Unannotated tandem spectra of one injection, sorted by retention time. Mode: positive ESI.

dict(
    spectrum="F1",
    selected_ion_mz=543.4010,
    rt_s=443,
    ions=[
    (543.388,100.0),
    (543.481,1.2),
    (543.573,1.1),
    (542.368,0.5)
]
)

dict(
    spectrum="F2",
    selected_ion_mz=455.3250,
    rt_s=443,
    ions=[
    (146.108,100.0),
    (439.359,80.6),
    (111.112,62.1),
    (203.182,57.4),
    (148.114,56.0),
    (439.237,53.0),
    (133.101,51.5),
    (159.118,47.0),
    (221.906,47.0),
    (257.156,47.0)
]
)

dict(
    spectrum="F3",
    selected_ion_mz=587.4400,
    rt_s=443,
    ions=[
    (277.218,100.0),
    (304.259,37.5),
    (221.148,20.0),
    (93.068,19.0),
    (545.220,17.5),
    (549.350,15.1),
    (213.160,14.3),
    (309.291,13.0),
    (276.138,12.7),
    (107.049,12.4)
]
)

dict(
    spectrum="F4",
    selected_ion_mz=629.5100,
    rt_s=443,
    ions=[
    (337.273,100.0),
    (353.267,95.6),
    (474.304,69.7),
    (615.500,59.0),
    (135.096,54.2),
    (349.237,48.1),
    (293.211,43.8),
    (487.378,35.3),
    (248.125,34.8),
    (99.081,31.8)
]
)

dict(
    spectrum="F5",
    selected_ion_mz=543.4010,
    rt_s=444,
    ions=[
    (543.398,100.0),
    (262.245,14.3),
    (420.153,12.2),
    (341.300,9.2),
    (304.211,8.3),
    (442.340,8.3),
    (526.440,8.0),
    (207.101,7.2),
    (435.346,7.2),
    (303.096,6.3)
]
)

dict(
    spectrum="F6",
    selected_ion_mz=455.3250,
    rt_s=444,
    ions=[
    (107.085,100.0),
    (439.360,100.0),
    (418.268,97.7),
    (144.093,86.1),
    (303.082,62.8),
    (440.400,53.5),
    (375.303,48.8),
    (436.279,48.8),
    (201.165,48.5),
    (401.227,45.2)
]
)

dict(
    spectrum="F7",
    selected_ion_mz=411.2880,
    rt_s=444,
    ions=[
    (287.275,100.0),
    (202.136,93.8),
    (107.086,84.4),
    (169.097,78.1),
    (354.351,75.0),
    (369.399,75.0),
    (393.355,75.0),
    (229.034,75.0),
    (83.085,71.4),
    (124.964,65.7)
]
)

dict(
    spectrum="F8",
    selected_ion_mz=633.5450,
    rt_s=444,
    ions=[
    (337.274,100.0),
    (615.498,74.0),
    (353.273,52.2),
    (279.234,41.4),
    (616.496,20.3),
    (338.279,16.9),
    (261.222,16.3),
    (147.121,12.1),
    (243.211,11.9),
    (95.085,7.3)
]
)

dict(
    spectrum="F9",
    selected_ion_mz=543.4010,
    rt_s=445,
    ions=[
    (432.358,100.0),
    (307.213,86.4),
    (262.248,78.4),
    (93.068,75.7),
    (109.102,73.0),
    (526.452,73.0),
    (450.256,70.2),
    (280.263,67.6),
    (121.034,64.9),
    (117.070,59.5)
]
)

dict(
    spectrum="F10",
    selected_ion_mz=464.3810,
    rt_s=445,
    ions=[
    (464.387,100.0),
    (285.054,3.3),
    (286.273,1.8),
    (152.067,1.4),
    (316.243,1.3),
    (366.265,1.3),
    (171.143,1.2),
    (98.979,1.1),
    (89.062,1.0),
    (393.201,1.0)
]
)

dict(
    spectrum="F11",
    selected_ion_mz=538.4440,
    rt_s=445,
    ions=[
    (177.115,100.0),
    (327.209,94.2),
    (133.083,87.0),
    (151.092,62.0),
    (499.351,62.0),
    (191.035,59.6),
    (229.202,57.3),
    (183.125,56.1),
    (89.064,42.9),
    (522.443,37.0)
]
)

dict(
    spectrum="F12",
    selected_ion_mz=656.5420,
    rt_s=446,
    ions=[
    (375.252,100.0),
    (643.831,24.9)
]
)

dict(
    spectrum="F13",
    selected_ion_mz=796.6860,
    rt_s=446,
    ions=[
    (337.274,100.0),
    (599.505,35.1),
    (600.507,26.9),
    (338.279,20.2),
    (617.522,10.9),
    (601.510,9.2),
    (339.291,8.5),
    (617.496,8.0),
    (263.243,5.2),
    (618.518,5.0)
]
)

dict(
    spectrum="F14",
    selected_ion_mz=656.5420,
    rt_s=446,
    ions=[
    (375.252,100.0),
    (319.222,50.5),
    (376.249,32.4)
]
)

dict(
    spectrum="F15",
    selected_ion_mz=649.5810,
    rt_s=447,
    ions=[
    (337.273,100.0),
    (615.504,41.8),
    (617.513,33.7),
    (616.499,21.6),
    (353.269,19.2),
    (279.233,16.1),
    (338.277,14.1),
    (245.224,13.3),
    (597.489,12.7),
    (263.233,11.6)
]
)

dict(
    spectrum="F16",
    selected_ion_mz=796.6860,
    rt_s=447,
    ions=[
    (337.274,100.0),
    (599.505,30.3),
    (338.277,18.1),
    (600.506,13.5),
    (617.517,10.8),
    (339.289,7.5),
    (618.512,4.9),
    (435.304,4.2),
    (263.239,3.4)
]
)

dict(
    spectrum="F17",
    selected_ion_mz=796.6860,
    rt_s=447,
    ions=[
    (337.274,100.0),
    (338.276,20.8),
    (599.503,20.6),
    (600.510,19.6),
    (617.513,13.5),
    (618.530,8.8),
    (339.285,7.5),
    (600.477,6.3),
    (619.513,6.0),
    (109.103,4.4)
]
)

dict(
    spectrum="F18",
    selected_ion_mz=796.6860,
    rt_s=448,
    ions=[
    (337.275,100.0),
    (599.506,41.4),
    (338.276,18.1),
    (617.516,15.8),
    (600.506,14.5),
    (618.519,11.3),
    (81.071,3.7),
    (165.166,3.4),
    (245.222,3.4),
    (525.465,3.3)
]
)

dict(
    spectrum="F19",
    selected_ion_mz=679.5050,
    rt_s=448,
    ions=[
    (661.434,100.0),
    (605.369,93.3),
    (549.316,82.7),
    (551.326,48.4),
    (495.267,38.9),
    (607.388,36.2),
    (624.383,32.6),
    (661.459,29.7),
    (662.443,28.8),
    (550.316,27.3)
]
)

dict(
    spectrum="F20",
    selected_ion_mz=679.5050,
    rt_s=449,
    ions=[
    (605.370,100.0),
    (661.441,43.4),
    (493.249,31.4),
    (340.290,22.4),
    (606.390,21.3),
    (662.448,19.2),
    (241.185,17.5),
    (549.302,17.2),
    (550.325,15.9),
    (623.380,14.8)
]
)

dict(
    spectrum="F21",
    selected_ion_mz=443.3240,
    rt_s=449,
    ions=[
    (428.358,100.0),
    (370.249,91.1),
    (342.288,86.7),
    (389.221,84.5),
    (179.077,80.0),
    (401.214,80.0),
    (203.174,71.1),
    (137.097,68.9),
    (219.138,66.7),
    (139.078,64.4)
]
)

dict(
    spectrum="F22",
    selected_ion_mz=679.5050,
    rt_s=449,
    ions=[
    (661.441,100.0),
    (605.376,85.7),
    (606.405,51.3),
    (661.420,38.5),
    (605.342,36.5),
    (549.319,36.0),
    (623.394,32.8),
    (493.258,29.6),
    (662.446,28.8),
    (663.465,28.2)
]
)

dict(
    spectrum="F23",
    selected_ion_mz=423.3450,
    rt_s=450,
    ions=[
    (283.242,100.0),
    (93.071,89.5),
    (261.206,73.0),
    (241.139,70.0),
    (393.284,65.0),
    (189.166,57.0),
    (313.252,56.1),
    (165.163,54.0),
    (109.104,48.0),
    (242.293,45.0)
]
)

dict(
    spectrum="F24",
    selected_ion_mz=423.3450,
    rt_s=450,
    ions=[
    (161.134,100.0),
    (142.123,80.5),
    (159.113,67.0),
    (408.389,65.9),
    (295.241,52.4),
    (240.263,52.1),
    (138.126,48.8),
    (406.343,46.1),
    (147.111,45.1),
    (269.211,44.8)
]
)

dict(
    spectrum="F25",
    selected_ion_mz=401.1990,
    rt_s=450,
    ions=[
    (344.227,100.0),
    (345.166,68.1),
    (164.114,53.1),
    (387.211,29.6),
    (388.194,20.2),
    (289.094,19.3),
    (289.179,18.8),
    (227.130,15.5),
    (346.167,15.0),
    (148.982,14.1)
]
)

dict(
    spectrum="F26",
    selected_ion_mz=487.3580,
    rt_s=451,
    ions=[
    (487.358,100.0),
    (254.166,6.5),
    (109.102,5.6),
    (343.011,4.3),
    (88.098,4.0),
    (445.294,3.0),
    (143.079,2.7),
    (329.252,2.5),
    (401.325,2.3),
    (445.328,2.1)
]
)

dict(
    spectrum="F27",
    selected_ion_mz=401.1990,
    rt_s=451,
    ions=[
    (345.154,100.0),
    (213.111,14.0),
    (383.195,11.0),
    (177.136,10.4),
    (374.330,8.3),
    (125.096,6.9),
    (138.059,6.9),
    (289.100,6.5),
    (243.207,6.3),
    (290.093,6.3)
]
)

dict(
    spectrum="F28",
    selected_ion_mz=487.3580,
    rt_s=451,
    ions=[
    (487.363,100.0),
    (87.043,7.2),
    (470.686,4.2),
    (125.093,3.4),
    (472.410,3.4),
    (321.266,3.1),
    (145.106,2.1),
    (470.380,2.0),
    (137.092,1.9),
    (147.115,1.8)
]
)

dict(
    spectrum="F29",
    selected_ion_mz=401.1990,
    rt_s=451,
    ions=[
    (345.162,100.0),
    (346.176,18.1),
    (346.158,14.0),
    (353.170,11.8),
    (171.107,10.5),
    (111.078,10.2),
    (120.093,9.7),
    (259.122,8.4),
    (385.194,8.4),
    (213.163,7.9)
]
)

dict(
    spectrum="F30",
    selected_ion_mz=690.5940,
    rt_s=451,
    ions=[
    (353.260,100.0),
    (409.291,78.0)
]
)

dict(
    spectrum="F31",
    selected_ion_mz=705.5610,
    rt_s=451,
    ions=[
    (488.277,100.0),
    (617.403,51.8),
    (465.986,43.4),
    (429.107,36.6),
    (464.264,36.6),
    (654.497,32.3),
    (483.395,28.0),
    (391.230,26.4),
    (497.267,26.4),
    (189.088,24.7)
]
)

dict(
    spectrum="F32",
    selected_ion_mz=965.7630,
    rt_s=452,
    ions=[
    (681.360,100.0),
    (860.619,90.1),
    (804.571,33.5),
    (620.374,31.8),
    (601.425,22.0),
    (589.496,20.4),
    (942.947,18.9),
    (804.641,18.2),
    (66.014,15.9),
    (113.063,15.9)
]
)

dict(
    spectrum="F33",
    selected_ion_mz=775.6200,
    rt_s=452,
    ions=[
    (519.292,100.0),
    (520.301,46.8),
    (355.076,23.8),
    (498.310,23.7),
    (179.151,20.5),
    (377.177,19.7),
    (340.256,18.1),
    (615.495,18.1),
    (79.051,16.6),
    (479.301,15.7)
]
)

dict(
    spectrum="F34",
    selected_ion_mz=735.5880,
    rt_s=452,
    ions=[
    (662.430,100.0),
    (560.547,69.0),
    (335.152,56.7),
    (141.000,47.5),
    (179.034,39.0),
    (307.213,37.6),
    (229.154,36.2),
    (189.129,34.1),
    (690.442,31.9),
    (169.131,29.1)
]
)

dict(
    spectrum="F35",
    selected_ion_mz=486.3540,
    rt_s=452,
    ions=[
    (486.352,100.0),
    (260.206,5.9),
    (397.364,3.5),
    (295.218,3.4),
    (95.087,3.1),
    (347.174,3.1),
    (261.230,2.9),
    (327.239,2.8),
    (175.111,2.5),
    (228.108,2.5)
]
)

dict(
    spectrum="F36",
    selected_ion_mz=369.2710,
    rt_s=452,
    ions=[
    (263.248,100.0),
    (330.277,94.4),
    (142.085,91.5),
    (277.190,72.2),
    (286.150,66.6),
    (93.066,61.1),
    (135.122,61.1),
    (326.295,58.3),
    (249.226,52.7),
    (189.159,50.0)
]
)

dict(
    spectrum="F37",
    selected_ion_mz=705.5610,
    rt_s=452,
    ions=[
    (391.243,100.0),
    (335.145,72.7),
    (463.259,63.6),
    (397.239,57.6),
    (617.362,52.1),
    (445.140,51.5),
    (263.134,40.9),
    (617.397,39.3),
    (399.169,39.0),
    (135.041,37.9)
]
)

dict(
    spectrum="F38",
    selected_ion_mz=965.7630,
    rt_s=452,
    ions=[
    (965.766,100.0),
    (684.358,36.4),
    (857.303,32.1),
    (811.595,27.7),
    (854.971,27.7),
    (785.557,24.8),
    (445.224,23.3),
    (597.416,21.9),
    (683.365,20.4),
    (825.594,20.4)
]
)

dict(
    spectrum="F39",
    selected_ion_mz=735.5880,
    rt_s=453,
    ions=[
    (179.033,100.0),
    (560.532,99.9),
    (262.256,95.9),
    (690.471,83.8),
    (579.309,56.8),
    (551.292,54.1),
    (63.002,48.7),
    (547.375,44.6),
    (693.433,44.6),
    (354.300,43.3)
]
)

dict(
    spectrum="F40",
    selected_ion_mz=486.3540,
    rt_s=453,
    ions=[
    (486.353,100.0),
    (207.063,14.8),
    (460.282,14.2),
    (427.321,13.6),
    (433.319,13.0),
    (166.093,12.3),
    (207.105,11.7),
    (95.090,10.5),
    (145.100,10.5),
    (199.145,10.5)
]
)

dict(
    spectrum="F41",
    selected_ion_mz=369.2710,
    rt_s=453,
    ions=[
    (369.268,100.0),
    (329.255,86.5),
    (137.129,44.7),
    (328.088,37.5),
    (355.026,37.5),
    (263.222,34.6),
    (264.240,34.6),
    (271.804,31.7),
    (93.067,30.3),
    (324.317,26.0)
]
)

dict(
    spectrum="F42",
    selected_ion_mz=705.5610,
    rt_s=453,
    ions=[
    (518.422,100.0),
    (464.270,88.1),
    (283.235,72.9),
    (251.120,71.2),
    (399.197,67.8),
    (463.258,61.0),
    (468.366,61.0),
    (334.287,55.9),
    (566.441,54.2),
    (535.409,47.4)
]
)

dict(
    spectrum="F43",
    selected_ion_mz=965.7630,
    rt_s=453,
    ions=[
    (687.390,100.0),
    (681.353,67.7),
    (491.379,38.7),
    (377.290,24.7),
    (519.294,24.7),
    (669.454,24.7),
    (263.247,23.6),
    (599.522,22.6),
    (283.083,18.3),
    (463.122,18.3)
]
)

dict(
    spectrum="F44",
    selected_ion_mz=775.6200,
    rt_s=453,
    ions=[
    (599.492,100.0),
    (519.291,68.3),
    (483.350,42.4),
    (691.537,42.4),
    (773.527,38.2),
    (520.309,30.6),
    (355.281,29.4),
    (773.491,28.3),
    (698.493,28.2),
    (261.220,27.1)
]
)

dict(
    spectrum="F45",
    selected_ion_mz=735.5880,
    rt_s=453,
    ions=[
    (583.737,100.0),
    (155.086,46.1),
    (149.067,38.3),
    (558.524,34.4),
    (456.296,32.5),
    (262.256,31.8),
    (337.271,31.2),
    (634.298,28.6),
    (265.138,18.2),
    (93.068,17.5)
]
)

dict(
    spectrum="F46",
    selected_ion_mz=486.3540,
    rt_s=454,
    ions=[
    (486.348,100.0),
    (320.163,38.4),
    (447.329,27.8),
    (447.479,18.2),
    (379.297,15.2),
    (67.053,13.1),
    (335.268,13.1),
    (95.081,13.0),
    (178.117,12.1),
    (173.096,11.6)
]
)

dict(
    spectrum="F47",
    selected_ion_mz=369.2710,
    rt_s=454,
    ions=[
    (369.272,100.0),
    (107.051,67.8),
    (266.998,53.5),
    (313.313,53.5),
    (337.274,53.5),
    (173.137,51.7),
    (330.312,51.7),
    (313.193,46.4),
    (123.115,42.6),
    (277.239,32.1)
]
)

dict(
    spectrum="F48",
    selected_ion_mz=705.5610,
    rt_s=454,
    ions=[
    (151.010,100.0),
    (533.386,85.6),
    (544.547,56.0),
    (532.368,49.2),
    (213.118,44.8),
    (399.203,36.0),
    (309.290,28.8),
    (353.292,26.4),
    (670.491,26.4),
    (249.107,25.6)
]
)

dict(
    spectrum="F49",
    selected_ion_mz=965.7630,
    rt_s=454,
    ions=[
    (681.340,100.0),
    (309.108,38.3),
    (431.337,32.4),
    (541.314,29.4),
    (687.477,29.4),
    (175.113,27.5),
    (269.085,24.5),
    (187.149,23.6),
    (683.354,23.6),
    (154.124,22.6)
]
)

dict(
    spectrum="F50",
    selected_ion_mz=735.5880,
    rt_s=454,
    ions=[
    (735.590,100.0),
    (262.249,35.6),
    (163.045,32.3),
    (646.500,26.9),
    (156.976,22.7),
    (691.458,22.2),
    (107.049,21.7),
    (339.169,19.1),
    (597.482,19.1),
    (289.216,16.0)
]
)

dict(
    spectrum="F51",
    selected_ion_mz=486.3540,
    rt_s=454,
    ions=[
    (443.224,100.0),
    (445.303,90.4),
    (377.173,86.2),
    (429.237,72.4),
    (91.061,56.9),
    (185.132,50.0),
    (448.346,48.3),
    (445.321,47.3),
    (171.139,44.8),
    (445.252,44.8)
]
)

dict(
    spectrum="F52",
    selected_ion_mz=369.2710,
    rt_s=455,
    ions=[
    (269.231,100.0),
    (329.242,81.1),
    (219.211,69.8),
    (283.095,64.9),
    (81.072,64.0),
    (335.205,59.5),
    (204.081,56.8),
    (351.289,56.8),
    (355.081,51.4),
    (247.248,48.7)
]
)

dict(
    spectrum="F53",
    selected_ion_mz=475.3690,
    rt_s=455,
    ions=[
    (311.141,100.0),
    (431.129,98.3),
    (445.267,74.2),
    (135.114,67.3),
    (417.327,65.5),
    (447.377,63.8),
    (401.350,62.1),
    (177.111,60.4),
    (335.258,55.2),
    (459.355,44.8)
]
)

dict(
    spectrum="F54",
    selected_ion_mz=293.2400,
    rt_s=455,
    ions=[
    (275.270,100.0),
    (164.158,43.3),
    (205.188,31.8),
    (256.261,28.8),
    (275.284,27.0),
    (147.117,20.8),
    (277.207,19.8),
    (277.223,18.6),
    (123.120,17.2),
    (163.142,14.2)
]
)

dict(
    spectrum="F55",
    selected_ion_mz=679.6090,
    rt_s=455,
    ions=[
    (119.087,100.0),
    (339.287,71.5),
    (601.518,51.9),
    (567.320,35.1),
    (337.276,30.2),
    (511.253,29.1),
    (512.257,25.1),
    (568.328,22.5),
    (455.204,20.0),
    (381.296,15.5)
]
)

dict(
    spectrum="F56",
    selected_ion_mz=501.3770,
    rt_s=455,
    ions=[
    (501.375,100.0),
    (491.434,2.3),
    (461.303,2.1),
    (320.983,1.9),
    (446.281,1.8),
    (394.311,1.8),
    (445.277,1.5),
    (459.214,1.5),
    (421.397,1.4),
    (460.333,1.4)
]
)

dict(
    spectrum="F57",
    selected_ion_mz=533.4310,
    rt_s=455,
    ions=[
    (179.181,100.0),
    (135.114,77.4),
    (255.203,77.4),
    (442.368,73.6),
    (149.136,71.7),
    (515.399,71.5),
    (187.154,67.9),
    (319.249,66.0),
    (323.257,66.0),
    (441.380,66.0)
]
)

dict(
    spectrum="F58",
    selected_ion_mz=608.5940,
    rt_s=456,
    ions=[
    (590.554,100.0),
    (262.257,47.9),
    (280.258,32.4),
    (119.079,29.2),
    (313.276,28.5),
    (317.210,27.5),
    (557.458,25.7),
    (60.042,25.7),
    (591.500,24.7),
    (591.556,20.1)
]
)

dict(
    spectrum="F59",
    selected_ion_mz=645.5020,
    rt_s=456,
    ions=[
    (337.269,100.0),
    (338.281,70.8),
    (617.510,68.1),
    (311.268,62.5),
    (220.128,54.2),
    (313.276,54.2),
    (314.281,54.2),
    (369.287,54.2),
    (362.272,52.8),
    (295.266,50.0)
]
)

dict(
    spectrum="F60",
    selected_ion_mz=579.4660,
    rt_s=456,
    ions=[
    (486.320,100.0),
    (264.266,78.8),
    (356.171,63.8),
    (300.213,56.7),
    (266.136,53.2),
    (299.192,51.1),
    (302.188,51.1),
    (107.087,46.8),
    (285.162,44.7),
    (331.269,44.7)
]
)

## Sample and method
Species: Lecanicillium psalliotae
Mass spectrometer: Xevo TQ MS
Sample: medium: brown rice; strain: H35
Title: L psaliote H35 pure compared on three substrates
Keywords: Hyperparasite fungi
Repository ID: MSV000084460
